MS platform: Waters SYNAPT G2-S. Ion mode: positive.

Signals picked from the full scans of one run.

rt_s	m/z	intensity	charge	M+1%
478	449.199	3.6e2	-	-
479	271.128	8.8e2	-	-
479	496.163	5.2e2	1	32
479	289.138	5.1e2	-	-
479	467.248	3.8e2	-	-
480	268.077	1.3e3	-	-
480	344.133	1.0e3	-	-
480	151.075	7.6e2	-	-
480	302.159	7.5e2	-	-
480	148.060	5.9e2	-	-
480	284.049	5.8e2	-	-
480	184.096	5.3e2	-	-
480	247.128	4.8e2	-	-
481	241.048	1.1e3	-	-
481	168.101	8.5e2	-	-
481	381.114	5.5e2	-	-
481	195.043	4.2e2	-	-
481	279.144	3.8e2	-	-
481	598.283	3.7e2	-	-
482	360.128	6.8e2	1	30
482	315.151	4.4e2	-	-
483	404.056	1.2e3	-	-
483	226.068	1.0e3	-	-
483	290.086	9.4e2	-	-
483	319.160	8.6e2	-	-
483	155.081	8.2e2	-	-
483	144.065	6.8e2	-	-
483	381.057	5.5e2	-	-
483	348.088	4.8e2	-	-
483	364.063	3.9e2	-	-
484	343.160	1.4e3	-	-
484	291.153	6.2e2	-	-
484	265.084	5.1e2	-	-
484	317.168	4.8e2	-	-
484	643.250	4.4e2	-	-
484	188.092	3.7e2	-	-
486	246.079	1.7e3	-	-
486	213.086	9.9e2	-	-
486	176.091	8.4e2	-	-
486	300.154	7.2e2	-	-
486	231.068	6.9e2	-	-
486	284.043	6.2e2	-	-
486	301.140	4.8e2	-	-
486	365.139	4.6e2	-	-
486	339.155	3.6e2	-	-
486	240.230	3.5e2	-	-
487	271.058	9.1e2	-	-
487	199.060	7.7e2	-	-
487	111.055	4.5e2	-	-
487	786.361	4.3e2	-	-
487	270.097	3.9e2	-	-
487	295.129	3.7e2	-	-
488	297.094	8.6e2	-	-
488	129.066	5.8e2	-	-
488	447.089	5.7e2	-	-
488	232.127	4.5e2	-	-
488	336.103	4.5e2	-	-
488	136.039	4.2e2	-	-
488	688.197	4.1e2	-	-
488	377.166	3.7e2	-	-
488	195.076	3.6e2	-	-
489	255.083	1.5e3	-	-
489	312.105	1.1e3	-	-
489	686.204	1.1e3	-	-
489	408.178	1.0e3	1	25
489	196.060	9.8e2	-	-
489	227.102	5.9e2	-	-
489	217.070	5.8e2	-	-
489	227.052	4.5e2	-	-
489	197.080	4.0e2	-	-
489	725.341	3.5e2	-	-
490	288.143	1.2e3	-	-
490	179.069	8.6e2	-	-
490	835.242	8.5e2	-	-
490	557.217	5.9e2	-	-
490	265.115	4.6e2	-	-
490	281.087	4.4e2	-	-
490	352.177	4.4e2	-	-
490	268.129	4.3e2	-	-
490	211.115	3.5e2	-	-
490	543.127	3.5e2	-	-
491	213.074	1.3e3	-	-
491	334.185	1.3e3	-	-
491	810.370	6.6e2	-	-
491	467.248	5.4e2	-	-
491	335.098	5.1e2	-	-
491	402.096	5.0e2	1	34
491	155.070	4.8e2	-	-
491	226.070	4.3e2	-	-
491	231.086	3.8e2	-	-
491	209.153	3.8e2	-	-
492	142.049	8.3e2	-	-
492	638.301	7.1e2	-	-
492	208.169	7.0e2	-	-
492	302.134	6.6e2	-	-
492	319.127	5.8e2	-	-
492	392.245	5.2e2	-	-
492	440.211	5.2e2	-	-
492	210.038	4.7e2	-	-
492	172.096	4.5e2	-	-
